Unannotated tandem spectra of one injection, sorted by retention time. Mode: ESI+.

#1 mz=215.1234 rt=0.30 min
215.1270 100
215.1207 57
173.1263 44
131.0812 19
173.0835 19
173.0947 19
196.9379 19
127.0858 13
128.0705 13
172.9460 13

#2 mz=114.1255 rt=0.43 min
68.0543 100
69.0404 100
69.0709 100
69.0791 100
71.0899 100
72.0509 100
79.0541 100
85.9479 100
96.0761 100
96.0775 100
97.0745 100
114.1248 100
114.1263 100
114.1278 100

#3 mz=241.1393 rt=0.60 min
180.9769 100
241.1392 77
185.1365 32
200.0254 32
200.0593 32

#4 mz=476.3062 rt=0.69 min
476.3111 100
476.3050 95
459.2784 33
459.2844 22
432.0229 11
459.2602 11
89.0591 5
133.0849 5
203.1123 5
317.0063 5
355.0321 5
369.1436 5
393.2448 5
394.8351 5
395.0175 5
414.0244 5
414.8067 5

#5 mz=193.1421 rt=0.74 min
193.1416 100
193.1456 77
59.0494 27
59.0559 27
59.0602 23
117.0873 23
117.0950 18
117.0981 14
175.1363 9
57.0323 4

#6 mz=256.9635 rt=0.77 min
256.9612 100
196.9141 11
240.1525 11

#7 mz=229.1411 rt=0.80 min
229.1390 100
146.9159 15
169.1026 10
187.9418 10
59.0588 5
59.0632 5
132.0923 5
135.1135 5
151.1069 5

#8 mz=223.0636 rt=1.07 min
207.0335 100
223.0655 81
207.0274 38
207.0396 29
207.0213 14
207.0559 14
149.0233 9
177.0580 9
190.9975 9

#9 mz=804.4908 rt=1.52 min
804.4943 100
804.4863 70
760.9147 9
787.4695 4

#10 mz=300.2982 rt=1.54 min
283.1703 100
283.1775 58
240.9811 16
177.1087 10
59.0643 5
283.2559 5

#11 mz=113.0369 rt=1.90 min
55.0216 100
69.0332 100
56.0535 50
58.0706 50
67.0566 50
69.0379 50
71.0886 50
72.0784 50
84.9956 50
111.0947 50
113.0331 50

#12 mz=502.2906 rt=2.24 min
502.2933 100
502.2870 70
361.2758 45
361.2705 40
361.2651 30
361.2812 25
361.2544 10
461.1732 10
484.2662 10
485.3519 10
133.0979 5

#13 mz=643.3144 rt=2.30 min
643.3157 100
583.2972 19
599.0720 19
59.0601 8

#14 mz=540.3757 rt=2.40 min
482.3163 100
482.3225 67
482.3287 55
540.3807 39
540.3741 33
482.3411 17
479.1812 11
507.0870 11
523.1393 11

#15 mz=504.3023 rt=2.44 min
504.3035 100
504.2971 55
504.3098 45
214.1298 4
354.9078 4
361.2683 4
362.9487 4
363.2825 4
400.8978 4
419.1526 4
421.1886 4
421.2234 4
422.8575 4
423.0406 4
424.3784 4
441.2201 4
442.7766 4
445.2208 4

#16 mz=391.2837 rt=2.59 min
149.0215 100
279.1591 42
113.1355 31
167.0312 31
279.1638 26
113.1310 21
261.1523 21
279.1520 21

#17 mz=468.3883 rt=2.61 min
468.3862 100
468.3923 81
451.3709 33
451.3589 28
451.3650 28
451.3830 19
451.3379 14
283.1679 9

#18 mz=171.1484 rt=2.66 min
171.1467 100
171.1504 79
70.0668 7
72.0474 7
89.0685 7
129.0638 7
72.0522 3
72.0594 3
83.0931 3
84.0839 3
88.1163 3
89.0645 3

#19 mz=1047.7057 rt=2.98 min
1047.7004 100
1047.7142 56
551.3763 5
552.3953 5
904.5572 5
996.2093 5
1003.0663 5
1008.3401 5
1016.7429 5
1017.0493 5
1017.4954 5
1017.9236 5
1026.8596 5
1027.6792 5

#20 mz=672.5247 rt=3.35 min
672.5189 100
672.5299 89
105.0717 5
585.0413 5
587.1209 5
610.8201 5
612.8786 5
628.7552 5
629.1024 5
641.6635 5
641.9678 5

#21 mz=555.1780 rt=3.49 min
372.1006 100
372.1061 62
555.1743 62
372.0952 48
371.1010 33
371.0929 29
356.0742 24
372.1170 24
372.0843 14
538.1423 14
538.1620 14
223.0614 9

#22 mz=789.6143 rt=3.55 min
789.6100 100
789.6179 100
515.2676 7
559.7684 7
572.6581 7
639.9686 7
667.7098 7
667.9252 7
675.4318 7
679.5801 7
683.7928 7
684.1106 7
694.2365 7
727.7679 7
729.0798 7
729.3506 7
730.0911 7

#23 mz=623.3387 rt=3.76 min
623.3325 100
623.3466 84
614.9478 67
614.9303 51
133.0883 33
89.0592 16

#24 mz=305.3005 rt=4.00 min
200.1733 100
263.1451 100
88.1123 50
113.0559 50
199.0574 50
305.2985 50

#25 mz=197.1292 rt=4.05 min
197.1287 100
197.1327 86
113.0365 44
152.9261 44
113.0305 28
155.0810 28

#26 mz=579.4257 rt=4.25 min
579.4287 100
579.4219 50
301.1327 17
570.9135 17
561.4699 11
89.0577 5

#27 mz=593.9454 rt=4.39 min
593.9523 100
593.9420 79
585.4400 11
585.4195 6
585.4297 6
585.4537 6
341.3337 4
355.0744 4

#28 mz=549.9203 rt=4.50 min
549.9257 100
549.9191 89
541.3876 17
541.3975 14
541.4205 14
133.0847 3

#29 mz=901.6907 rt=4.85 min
901.7008 100
901.6880 64
215.1223 4
473.2747 4
518.4457 4
673.7450 4
693.9102 4
705.8224 4
753.7170 4
779.9496 4
790.6041 4
809.8645 4
810.0817 4
813.7089 4
814.1805 4
814.2249 4
839.0649 4

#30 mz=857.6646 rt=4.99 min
857.6667 100
857.6543 69
671.8804 6
701.7527 6
753.7490 6
769.8309 6
772.6246 6
795.1165 6
795.6744 6

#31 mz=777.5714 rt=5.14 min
777.5702 100
777.5781 95
111.0963 5
392.2818 5
439.8554 5
586.8058 5
596.1281 5
602.4611 5
628.0927 5
671.4932 5
671.8740 5
697.4635 5
716.0183 5
716.1696 5
717.2627 5
717.8493 5

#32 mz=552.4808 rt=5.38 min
552.4844 100
552.4778 55
535.4679 17
535.4450 11
113.1311 5

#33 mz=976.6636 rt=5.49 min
976.6622 100
976.6533 93
852.8094 11
493.1588 6
888.9280 6
894.8818 6
914.7545 6

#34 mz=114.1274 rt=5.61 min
79.0579 100
69.0721 65
68.0531 32
69.0381 32
70.0490 32
70.0691 32
72.0449 32
72.0689 32
72.0809 32
72.0881 32
86.0999 32
96.0789 32
97.0815 32

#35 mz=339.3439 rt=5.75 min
339.3429 100
339.3481 100
322.3088 17
59.0645 11
56.0654 5

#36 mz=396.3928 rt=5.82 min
396.3924 100
396.3980 72
59.0654 52
355.2242 14

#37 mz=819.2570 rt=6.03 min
819.2507 100
819.2588 83
59.0655 8
59.0590 4
734.0246 4
745.3180 4
753.0912 4

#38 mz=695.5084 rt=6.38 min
695.5107 100
695.4996 72
673.5168 11
149.0510 5

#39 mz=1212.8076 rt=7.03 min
1212.8254 100
1212.8058 42
1002.7487 5
1119.6340 5
1119.9034 5
1121.6868 5
1139.6927 5
1150.9246 5
1151.5621 5

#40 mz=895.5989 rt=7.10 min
895.5916 100
895.6085 72
851.7861 7
184.0751 7
852.0871 7
749.7911 3
750.5883 3
771.7936 3
776.1685 3
781.3336 3
781.4718 3
788.7681 3
791.3654 3
802.1293 3

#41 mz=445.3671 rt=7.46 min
445.3670 100
445.3730 55
59.0634 17
307.2992 12
427.3496 10
139.0742 8
289.2803 8

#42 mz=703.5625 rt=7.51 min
703.5661 100
703.5586 86
184.0726 9
185.0708 9
518.3599 9
701.3679 9

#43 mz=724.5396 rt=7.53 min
724.5473 100
312.1952 5
541.4551 5
662.9614 5

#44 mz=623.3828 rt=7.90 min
623.3862 100
567.3088 11
178.1203 5

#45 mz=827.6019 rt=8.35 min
827.6056 100
827.6137 56
827.5975 52
769.5416 47
769.5573 40
769.5651 33
769.5807 22
769.5141 15
768.5385 11

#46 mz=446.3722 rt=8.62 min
446.3742 100
59.0656 9
139.0724 9
149.1302 9
290.2874 9
428.3567 9
429.3633 9

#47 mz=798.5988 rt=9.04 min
798.6102 100
798.5903 79
798.5983 71
740.6449 16
740.5488 10
740.6564 10
740.5641 8

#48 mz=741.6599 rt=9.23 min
741.6562 100
741.6639 77
184.0674 6

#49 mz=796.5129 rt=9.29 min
796.5219 100
796.5139 62
796.5059 58
738.6567 45
738.6337 37
738.6490 33
738.6644 33

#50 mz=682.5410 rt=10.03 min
682.5342 100
682.5416 75
682.5490 54
337.2672 28
337.2724 24
337.2776 11
647.4936 11
665.5179 11
311.2402 7
385.2735 7
665.4961 7

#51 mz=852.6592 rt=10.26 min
852.6633 100
794.6108 99
852.6509 89
794.5949 82
794.5790 43
794.6307 40
794.6387 24
768.5772 23
794.5670 13

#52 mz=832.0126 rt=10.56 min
773.5717 100
773.5913 65
774.5623 65
133.0870 32
184.0790 32
773.5834 32
773.5873 32
774.4285 32
774.5465 32
774.5740 32
778.9252 32
787.8704 32
791.5908 32
799.8289 32
802.5764 32

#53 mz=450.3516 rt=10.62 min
450.3510 100
450.3450 86
450.3570 64
59.0637 57
59.0898 7
60.0581 7
60.0899 7
84.0868 7
245.1623 7
401.3192 7
406.9345 7

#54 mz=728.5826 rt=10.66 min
728.5870 100
728.5756 66
587.5249 11
339.2860 4
669.0352 4
669.2252 4
684.9085 4
697.9561 4
698.0868 4
707.2251 4

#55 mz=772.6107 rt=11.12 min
772.6193 100
772.6036 88
758.5847 7
770.1941 5

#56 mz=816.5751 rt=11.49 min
816.5781 100
808.5915 33
758.5746 22

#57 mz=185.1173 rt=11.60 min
185.1134 100
185.1172 57
144.0635 14
100.1105 9
69.0324 5
70.0398 5
102.0552 5
108.0763 5
109.1025 5
183.0966 5

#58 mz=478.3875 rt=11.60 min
478.3824 100
478.3885 71
88.1164 38
88.1124 35
461.2820 3
461.3578 3

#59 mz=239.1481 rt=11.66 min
239.1444 100
239.1510 81
133.0851 19
89.0593 15
133.0949 15
89.0647 12
133.0803 12
138.0315 7
177.1127 7
180.9845 7
197.0928 7

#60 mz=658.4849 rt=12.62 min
658.4869 100
497.3632 11
102.1254 5
149.0220 5
339.2732 5
403.3402 5
464.9804 5
473.8239 5
570.3074 5
573.7272 5
574.8784 5
588.0565 5
594.8290 5
595.9701 5
596.8397 5
597.1365 5
602.4861 5

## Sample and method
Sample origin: Homo sapiens
Preparation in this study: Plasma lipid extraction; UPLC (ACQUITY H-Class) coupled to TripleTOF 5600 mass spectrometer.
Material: plasma
Clinical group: cervical intraepithelial neoplasia grade 2/3
Data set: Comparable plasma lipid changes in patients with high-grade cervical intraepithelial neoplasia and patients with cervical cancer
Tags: Cervical cancer, Lipid metabolism
